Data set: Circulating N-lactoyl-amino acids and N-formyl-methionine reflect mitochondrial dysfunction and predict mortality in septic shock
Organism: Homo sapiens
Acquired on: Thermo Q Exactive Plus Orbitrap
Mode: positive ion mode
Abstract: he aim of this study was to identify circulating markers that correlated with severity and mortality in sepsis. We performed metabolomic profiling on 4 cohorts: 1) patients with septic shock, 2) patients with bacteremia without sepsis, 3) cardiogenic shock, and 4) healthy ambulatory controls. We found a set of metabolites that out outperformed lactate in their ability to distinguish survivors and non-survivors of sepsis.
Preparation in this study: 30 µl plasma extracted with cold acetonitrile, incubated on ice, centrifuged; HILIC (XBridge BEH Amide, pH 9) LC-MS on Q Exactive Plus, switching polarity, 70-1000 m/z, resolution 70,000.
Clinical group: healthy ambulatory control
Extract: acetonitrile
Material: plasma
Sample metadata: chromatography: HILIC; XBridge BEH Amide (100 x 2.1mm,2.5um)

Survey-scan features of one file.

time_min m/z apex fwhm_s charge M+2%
2.46 112.051 3.6e4 10 - -
2.50 129.102 7.9e4 10 - -
2.50 506.264 5.6e4 11 - -
2.50 198.053 4.4e4 11 - -
2.50 163.123 4.4e4 14 - -
2.50 336.216 3.6e4 27 - -
2.50 259.152 3.2e4 14 - -
2.53 476.275 1.0e5 16 1 -
2.53 327.168 4.3e4 11 - -
2.53 79.042 3.3e4 11 - -
2.55 172.040 4.0e5 4 - -
2.55 167.079 9.4e4 9 - -
2.57 140.068 7.1e4 16 - -
2.59 140.071 1.2e5 13 - -
2.59 265.116 6.5e4 41 - -
2.59 111.020 5.0e4 10 - -
2.61 102.066 3.2e5 13 - -
2.61 188.014 8.9e4 10 - -
2.63 116.071 4.3e5 6 - -
2.63 123.941 5.6e4 20 - -
2.63 200.107 4.4e4 14 - -
2.65 86.060 4.9e5 14 1 -
2.65 150.058 4.2e5 13 - -
2.65 107.967 1.6e5 23 - -
2.65 199.083 1.3e5 15 - -
2.65 101.071 6.2e4 96 - -
2.65 90.037 4.6e4 14 - -
2.65 132.048 3.4e4 13 - -
2.67 174.091 1.8e5 10 1 -
2.67 221.065 8.0e4 13 - -
2.67 208.112 6.1e4 10 - -
2.67 113.071 5.6e4 19 - -
2.72 116.071 4.8e5 9 1 -
2.72 167.093 1.3e5 15 1 -
2.72 144.928 9.5e4 16 - -
2.72 267.078 6.6e4 13 - -
2.72 377.155 4.5e4 24 - -
2.74 128.954 2.1e5 18 - -
2.78 128.082 2.1e5 11 - -
2.78 142.061 6.7e4 13 - -
2.78 229.068 5.8e4 13 - -
2.78 245.096 4.7e4 11 - -
2.80 102.055 2.4e5 10 - -
2.82 112.039 1.3e5 13 - -
2.82 154.098 8.9e4 13 - -
2.82 245.129 6.8e4 9 - -
2.82 146.081 6.5e4 13 - -
2.82 235.119 5.7e4 14 - -
2.82 229.144 3.6e4 20 - -
2.84 512.335 6.5e5 30 1 6
2.84 114.091 4.8e5 58 - -
2.84 199.108 2.4e5 15 - -
2.84 300.217 2.4e5 21 1 -
2.84 414.300 2.1e5 39 1 -
2.84 135.997 1.8e5 14 - -
2.84 132.987 1.4e5 11 - -
2.84 271.165 1.0e5 31 - -
2.84 234.085 7.4e4 10 - -
2.84 358.259 6.3e4 28 1 -
2.84 290.230 5.2e4 21 - -
2.84 212.103 4.8e4 11 - -
2.84 162.058 4.7e4 26 - -
2.84 155.118 3.2e4 14 - -
2.86 450.321 6.0e5 38 - -
2.86 432.311 3.8e5 39 1 6
2.86 88.076 3.2e5 50 - -
2.86 534.316 2.5e5 29 1 -
2.86 121.028 1.1e5 26 - -
2.86 313.218 1.1e5 28 - -
2.86 166.123 1.1e5 20 1 -
2.86 85.028 1.1e5 21 - -
2.86 186.113 1.0e5 27 - -
2.86 464.129 7.1e4 21 1 -
2.86 137.046 7.1e4 10 - -
2.86 167.074 6.1e4 10 - -
2.86 248.168 4.9e4 21 - -
2.86 166.086 3.5e4 30 - -
2.86 139.988 3.4e4 26 - -
2.88 403.088 5.3e5 20 - -
2.88 240.003 3.7e5 21 - -
2.88 441.043 1.5e5 20 - -
2.88 245.186 1.2e5 23 1 -
2.88 419.061 1.1e5 19 1 -
2.88 360.274 9.5e4 15 1 -
2.88 174.055 8.0e4 14 - -
2.88 467.348 7.3e4 38 1 -
2.88 480.232 6.0e4 19 - -
2.88 375.098 5.0e4 21 - -
2.88 550.291 4.8e4 15 - -
2.88 291.214 4.3e4 21 - -
2.88 218.021 4.2e4 16 - -
2.92 202.047 1.7e5 19 - -
2.92 255.977 3.5e4 17 - -
2.95 359.124 1.5e5 22 - -
2.95 473.307 1.2e5 33 1 -
2.95 143.082 7.9e4 19 - -
2.95 488.277 7.7e4 36 - -
2.95 129.066 7.4e4 12 - -
2.95 263.089 6.1e4 21 - -
2.95 107.049 5.7e4 18 - -
